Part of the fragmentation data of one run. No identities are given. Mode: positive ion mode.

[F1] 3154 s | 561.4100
strong (>30%): 413.266 175.133 171.099 157.122
medium (5-30%): 545.374 486.417 399.257 367.269 301.141 278.284 233.175 227.200 173.079 172.095

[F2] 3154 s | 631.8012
strong (>30%): 233.175 175.133 157.122 149.023
medium (5-30%): 501.335 309.278 291.213 228.204 227.201 199.169 184.073 176.137 159.138 133.086

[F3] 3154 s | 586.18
strong (>30%): 472.306 227.201 175.133 157.122
medium (5-30%): 474.312 473.310 471.302 362.141 296.295 283.262 233.175 228.204 199.169 149.023

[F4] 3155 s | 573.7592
strong (>30%): 312.298 233.174 175.133 157.122
medium (5-30%): 413.267 362.139 311.294 291.215 227.201 182.190 176.136 159.138 149.023 133.086

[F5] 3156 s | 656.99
strong (>30%): 290.284 278.284 233.175 227.200 175.133 157.122
medium (5-30%): 367.270 292.299 291.288 291.216 176.136 159.138 156.032 149.023

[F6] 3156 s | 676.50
strong (>30%): 537.488 357.242 290.284 278.284 259.242 177.164 175.133 173.132
medium (5-30%): 292.299 291.287 279.288 233.174 189.164 157.122

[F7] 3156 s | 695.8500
strong (>30%): 677.619 278.284 162.112
medium (5-30%): 678.621 633.628 590.551 460.363 336.326 292.299 290.284 279.288 264.268 175.133 149.023

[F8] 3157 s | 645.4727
strong (>30%): 535.335 233.175 175.133 157.122
medium (5-30%): 643.468 591.396 479.269 385.234 278.284 259.241 227.201 173.133 149.023 135.117

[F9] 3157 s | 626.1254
strong (>30%): 233.175 227.200 175.133 157.122 149.023
medium (5-30%): 496.267 495.266 355.069 299.061 285.009 176.136 167.034 159.138 150.027

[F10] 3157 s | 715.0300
strong (>30%): 233.175 227.200 184.073 175.133 157.122 149.023
medium (5-30%): 712.606 616.527 536.504 474.379 291.216 225.043 176.136 159.138

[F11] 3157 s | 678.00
strong (>30%): 537.488 357.242 292.299 278.284 259.242 189.164 177.164 175.133 173.132
medium (5-30%): 538.490 361.273 358.245 279.287 260.245

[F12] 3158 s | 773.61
strong (>30%): 309.278 227.200
medium (5-30%): 310.282 228.204 184.073 175.133
weak (<5%): 413.267 233.174

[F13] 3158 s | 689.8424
strong (>30%): 551.503 290.284 278.284 184.073 175.133
medium (5-30%): 549.488 304.299 292.300 291.287 279.288 233.175 227.200 157.122 149.023

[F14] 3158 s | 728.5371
strong (>30%): 184.073 175.133
medium (5-30%): 522.524 311.258 270.279 233.175 167.034 157.122
weak (<5%): 312.261 291.217 227.200 225.042 223.063 159.138

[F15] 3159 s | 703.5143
strong (>30%): 184.073
medium (5-30%): 701.598 561.488 355.069 312.326 309.279 304.300 299.061 290.283 233.175 227.200 175.133 157.122 149.023

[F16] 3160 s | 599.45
strong (>30%): 527.365 471.302 233.175 175.133 157.122 149.023
medium (5-30%): 472.306 447.289 413.265 375.172 319.108 227.200 176.137 159.138

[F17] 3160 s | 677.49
strong (>30%): 537.488 357.242 278.284 259.242 189.164 177.164 173.133
medium (5-30%): 538.491 361.274 292.300 290.283 260.245 233.175 175.133

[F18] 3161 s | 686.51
strong (>30%): 684.574 461.366 460.363 442.352 236.149
medium (5-30%): 462.369 443.356 237.152 175.133 149.023 144.104
weak (<5%): 444.358

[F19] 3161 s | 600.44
strong (>30%): 527.364 472.306 471.302 233.174 175.133
medium (5-30%): 563.376 528.370 505.335 478.327 413.267 375.172 309.227 291.216 176.136

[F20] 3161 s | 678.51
strong (>30%): 537.488 357.242 292.300 278.284 259.242 189.164 177.164 173.133
medium (5-30%): 538.492 361.274 358.245 260.245 178.167 175.133

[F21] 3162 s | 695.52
strong (>30%): 278.284 162.113
medium (5-30%): 693.361 678.622 677.619 633.629 590.551 336.326 292.300 279.288 264.269 233.175 175.133 149.023

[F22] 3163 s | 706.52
strong (>30%): 278.284 184.073
medium (5-30%): 690.622 689.619 602.552 352.321 336.326 309.279 290.284 279.287 227.200 175.133 162.113 149.023

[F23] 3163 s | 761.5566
strong (>30%): 184.073
medium (5-30%): 283.263 255.232 227.200 185.077 175.133
weak (<5%): 393.297 355.069 299.062 285.009 186.078

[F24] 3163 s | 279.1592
strong (>30%): 179.000 160.990 149.023 118.943
medium (5-30%): 150.027 136.953 57.071
weak (<5%): 180.003 177.005 90.948

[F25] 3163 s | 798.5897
strong (>30%): 149.023
medium (5-30%): 167.034 150.027 71.086 57.071
weak (<5%): 59.050

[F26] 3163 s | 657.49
strong (>30%): 233.175 227.200 175.133 157.122
medium (5-30%): 621.417 563.379 505.333 447.292 389.250 290.284 278.283 176.137 159.138 149.023

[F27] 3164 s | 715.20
strong (>30%): 713.614 712.609 475.382 474.379 456.368 236.149 233.175 227.201 184.073 175.133 157.122 149.023
medium (5-30%): 534.526 457.371

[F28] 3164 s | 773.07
strong (>30%): 309.279 227.200
medium (5-30%): 413.266 310.282 233.175 228.204 184.073 175.133
weak (<5%): 191.143

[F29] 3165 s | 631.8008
strong (>30%): 233.175 175.133 157.122 149.023
medium (5-30%): 501.336 291.212 251.185 227.201 184.073 176.136 167.034 159.138 150.027 133.086

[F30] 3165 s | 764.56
strong (>30%): 283.263 255.232 227.200
medium (5-30%): 284.266 256.235 228.204 184.073
weak (<5%): 175.133

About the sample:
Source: Theonella swinhoei
Instrument: Q Exactive
Material: whole sponge
Strain: yellow chemotype
Dataset: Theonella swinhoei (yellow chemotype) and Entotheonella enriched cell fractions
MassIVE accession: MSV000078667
